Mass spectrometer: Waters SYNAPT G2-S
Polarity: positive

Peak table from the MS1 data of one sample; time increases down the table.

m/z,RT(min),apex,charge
151.096,9.50,8.1e2,-
351.251,9.50,5.6e2,-
614.480,9.50,3.8e2,-
156.077,9.50,3.7e2,-
623.468,9.50,2.8e2,-
385.177,9.50,2.7e2,-
169.035,9.50,1.6e2,-
427.302,9.55,8.7e2,-
383.274,9.55,6.6e2,-
230.246,9.55,5.8e2,-
664.515,9.55,5.6e2,1
329.227,9.55,3.9e2,-
595.344,9.55,3.1e2,-
164.082,9.55,2.4e2,-
138.054,9.55,1.9e2,-
141.067,9.55,1.8e2,-
319.258,9.55,1.6e2,-
377.324,9.61,7.4e2,-
114.066,9.61,6.0e2,-
139.087,9.61,3.4e2,-
132.078,9.61,2.8e2,-
733.546,9.61,2.5e2,-
268.848,9.69,9.4e2,-
284.292,9.69,7.0e2,-
338.339,9.69,3.6e2,-
565.384,9.69,3.5e2,-
609.359,9.69,3.5e2,-
222.848,9.69,2.9e2,-
413.287,9.69,2.5e2,-
160.097,9.69,2.4e2,-
358.366,9.69,2.1e2,-
481.313,9.75,7.0e2,-
350.253,9.75,4.3e2,-
213.145,9.75,4.2e2,-
114.091,9.75,4.0e2,-
104.071,9.75,3.4e2,-
226.158,9.75,2.8e2,-
333.093,9.75,2.7e2,-
172.153,9.75,2.5e2,-
358.744,9.75,2.4e2,-
